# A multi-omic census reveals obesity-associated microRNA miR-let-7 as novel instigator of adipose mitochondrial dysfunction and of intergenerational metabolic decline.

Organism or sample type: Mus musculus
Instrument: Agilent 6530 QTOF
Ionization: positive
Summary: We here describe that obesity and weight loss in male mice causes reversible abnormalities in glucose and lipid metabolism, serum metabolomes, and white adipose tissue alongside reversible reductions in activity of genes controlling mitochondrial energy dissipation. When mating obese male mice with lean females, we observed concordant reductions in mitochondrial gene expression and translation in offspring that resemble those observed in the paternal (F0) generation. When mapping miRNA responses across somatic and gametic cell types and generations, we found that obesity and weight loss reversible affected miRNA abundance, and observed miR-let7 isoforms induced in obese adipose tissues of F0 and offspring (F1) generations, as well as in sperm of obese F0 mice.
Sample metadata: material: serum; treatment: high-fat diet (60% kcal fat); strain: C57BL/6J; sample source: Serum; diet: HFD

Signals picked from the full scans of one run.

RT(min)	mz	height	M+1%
5.33	703.328	1.3e4	36
5.34	726.312	6.7e3	32
5.35	764.383	9.0e3	38
5.35	769.337	7.2e3	37
5.35	183.101	4.4e3	-
5.43	244.155	1.3e5	13
5.43	227.128	1.1e5	12
5.43	249.110	9.5e4	13
5.43	265.083	9.9e3	19
5.43	165.091	6.4e3	15
5.46	209.082	2.0e4	14
5.47	191.070	3.8e4	14
5.48	288.181	2.5e5	16
5.49	271.155	2.3e5	15
5.49	293.137	2.0e5	15
5.49	309.110	1.7e4	16
5.51	258.134	4.9e3	-
5.51	263.088	4.4e3	-
5.52	332.208	4.6e5	18
5.52	337.163	2.6e5	17
5.52	315.180	1.2e5	17
5.52	353.136	2.4e4	19
5.55	376.233	4.4e5	21
5.55	381.188	1.9e5	19
5.55	359.206	5.7e4	19
5.55	397.162	2.0e4	23
5.55	307.115	7.8e3	-
5.55	302.159	6.9e3	21
5.57	420.259	3.8e5	22
5.57	425.214	9.2e4	22
5.57	403.232	2.6e4	-
5.57	441.188	1.8e4	24
5.58	485.213	1.2e4	27
5.58	351.139	6.8e3	15
5.58	346.186	5.5e3	19
5.59	464.286	2.2e5	24
5.59	469.241	4.2e4	24
5.59	447.258	1.0e4	30
5.60	508.312	1.1e5	25
5.60	513.267	1.9e4	27
5.60	529.240	5.5e3	30
5.60	390.212	4.9e3	-
5.60	395.165	4.9e3	18
5.61	552.337	4.0e4	31
5.61	557.291	7.6e3	31
5.62	596.363	1.3e4	39
5.63	244.190	9.9e3	15
5.63	266.173	8.0e3	19
5.63	226.180	5.7e3	-
5.69	406.204	5.0e3	37
5.70	274.274	2.4e4	21
5.72	175.075	8.1e3	10
5.87	343.295	8.9e3	27
5.87	365.277	8.6e3	22
5.89	228.269	6.3e4	15
5.91	256.300	2.9e4	20
5.92	616.178	5.3e3	38
5.92	257.301	5.0e3	11
5.92	352.225	4.7e3	23
5.96	559.170	4.7e3	31
6.01	603.195	9.7e3	32
6.01	302.305	4.4e3	23
6.01	360.203	5.0e3	18
6.02	316.176	4.7e3	-
6.04	647.221	8.6e3	29
6.07	378.240	5.6e3	-
6.09	227.126	4.2e4	10
6.09	205.144	1.5e4	11
6.09	87.044	6.9e3	5
6.18	340.357	5.7e3	22
6.19	304.300	5.2e3	27
6.19	256.300	7.5e4	16
6.23	158.154	2.7e4	10
6.24	342.372	5.0e3	20
6.25	340.357	6.4e3	25
6.31	371.327	5.1e3	23
6.33	298.347	6.6e3	24
6.33	271.188	4.8e3	-
6.37	380.256	1.4e4	24
6.38	423.235	5.1e3	29
6.39	261.149	5.3e3	22
6.41	177.055	3.4e4	13
6.41	223.097	2.5e4	15
6.41	149.023	1.1e4	10
6.42	457.159	4.9e3	23
6.45	284.332	7.1e3	21
6.45	409.177	8.4e3	23
6.45	217.122	4.4e3	-
6.46	235.133	5.9e3	16
6.48	382.271	5.8e3	22
6.50	495.127	6.1e3	28
6.52	326.379	1.8e5	24
6.54	485.190	8.0e3	32
6.54	501.165	5.2e3	26
6.55	480.235	5.2e3	27
6.60	430.389	5.3e3	39
6.67	480.234	7.5e3	34
6.67	501.165	5.7e3	31
6.68	485.190	1.2e4	27
6.68	520.340	8.7e3	33
6.69	568.339	5.2e3	31
6.70	337.235	1.5e4	24
6.70	332.280	7.4e3	28
6.70	191.180	4.7e3	18
6.74	566.322	6.7e3	30
6.74	302.234	4.6e3	-
6.75	544.339	1.9e4	31
6.75	307.188	1.1e4	23
6.77	520.340	6.9e4	29
6.77	104.107	3.0e4	8
6.78	542.322	2.5e4	29
6.83	121.051	7.1e4	6
6.89	200.202	4.7e3	-
6.95	496.340	8.8e3	32
6.99	267.173	2.2e5	13
6.99	289.155	5.7e4	14
6.99	98.984	4.7e4	-
6.99	211.110	4.5e4	10
6.99	533.337	2.0e4	26
6.99	155.047	1.8e4	6
6.99	312.229	4.6e3	-
6.99	368.425	1.3e4	30
7.01	64.016	2.0e4	-
7.01	243.136	5.2e3	16
7.12	496.340	3.9e4	29
7.12	104.107	3.0e4	7
7.13	518.322	1.8e4	30
7.16	335.221	4.7e3	25
7.25	383.204	6.3e4	19
7.25	361.222	2.0e4	20
7.25	399.179	1.2e4	20
7.25	378.249	7.8e3	25
7.28	144.982	6.1e4	5
7.28	103.956	1.5e4	-
7.28	105.954	7.2e3	-
7.28	101.075	5.0e3	9
7.30	279.160	1.1e4	21
7.32	233.194	6.2e3	19
7.46	810.556	8.9e3	56
7.48	766.530	1.2e4	44
7.51	722.503	1.2e4	47
7.52	678.477	1.1e4	38
7.53	634.452	7.9e3	45
7.54	425.215	1.3e4	24
7.54	403.232	8.4e3	20
7.55	590.426	6.1e3	33
7.57	546.400	4.8e3	35
7.58	502.373	4.5e3	29
7.73	894.487	5.1e3	59
7.73	899.441	8.0e3	58
7.86	102.128	9.9e3	-
7.87	398.233	7.3e3	-
7.89	143.033	5.0e3	-
7.97	468.391	6.5e3	31
7.98	341.267	9.3e3	26
7.98	385.292	7.9e3	21
7.98	319.285	7.2e3	19
7.99	336.311	1.7e4	18
7.99	380.338	1.6e4	22
7.99	424.363	1.2e4	29
7.99	363.311	4.8e3	27
8.01	419.317	4.2e5	28
8.01	100.076	4.0e4	-
8.01	275.165	8.6e3	19
8.01	293.175	5.8e3	24
8.02	149.023	1.2e4	11
8.02	433.331	9.5e3	35
8.02	127.148	9.4e3	13
8.02	71.086	5.4e3	-
8.14	441.299	3.7e4	29
8.15	859.606	5.6e3	64
8.16	421.317	4.9e3	-
8.17	226.950	1.0e4	-
8.19	441.294	4.6e4	26
8.21	859.597	8.7e3	60
8.21	192.942	5.8e3	-
8.21	107.966	3.1e4	-
8.22	64.016	7.7e4	3
8.22	158.963	1.6e4	-
8.22	217.103	6.8e3	13
8.23	80.947	9.3e3	-
8.24	311.124	1.1e4	13
8.24	216.921	6.8e3	-
8.24	343.129	4.7e3	19
8.26	90.977	2.8e4	2
8.26	294.939	7.3e3	8
8.27	430.915	1.3e4	9
8.27	498.902	1.0e4	11
8.27	838.837	5.8e3	18
8.27	906.827	5.0e3	-
8.27	215.126	4.5e3	-
8.28	362.927	1.1e4	8
8.29	425.136	6.1e3	23
8.29	493.122	4.7e3	24
8.29	357.147	9.7e3	22
8.31	922.010	2.9e4	21
8.33	371.164	6.2e3	19
8.34	406.203	7.4e3	27
8.35	228.269	1.5e4	15
8.35	256.301	1.4e4	17
8.35	340.358	6.4e3	25
8.35	342.373	5.0e3	24
8.36	326.379	4.2e4	23
8.36	284.332	7.4e3	27
8.43	419.317	2.5e5	-
8.43	421.322	1.2e4	-
8.45	457.277	5.3e3	-
8.45	420.319	6.7e4	-
8.46	275.165	6.1e3	-
8.47	127.148	5.3e3	-
8.51	149.023	9.6e3	-
8.62	368.425	6.7e3	28
8.89	103.956	1.1e4	-
8.96	442.302	7.0e3	-
8.97	433.331	1.3e4	-
9.02	144.982	4.2e4	-
9.02	102.128	1.2e4	-
9.03	146.980	1.9e4	-
9.08	101.075	5.4e3	-
9.28	143.033	6.3e3	-
9.38	105.954	5.8e3	-
9.50	188.979	4.8e3	12
9.51	143.959	3.1e4	-
9.51	99.969	1.8e4	-
9.51	145.957	1.1e4	-
9.51	101.965	7.2e3	-
9.52	184.986	8.1e4	8
9.52	140.995	1.0e4	-
9.52	98.962	6.9e3	-
9.52	142.991	4.8e3	-
9.52	90.508	3.2e4	-
9.53	91.506	1.4e4	-
9.55	100.076	3.5e4	-
9.55	457.273	7.7e3	-
9.57	859.605	5.5e3	59
9.60	125.986	2.2e4	-
9.60	167.013	1.2e4	-
9.61	81.522	7.9e3	-
9.62	84.960	5.1e3	-
9.63	271.917	4.6e3	-
9.68	97.969	1.1e4	-
9.69	141.959	6.3e4	-
9.69	287.889	1.2e4	-
9.70	182.985	3.7e4	10
9.70	246.863	4.5e3	-
9.72	142.962	4.5e3	-
9.74	81.938	5.7e3	9
9.76	172.957	1.7e4	8
9.76	131.930	1.0e4	7
9.79	199.979	5.5e3	-
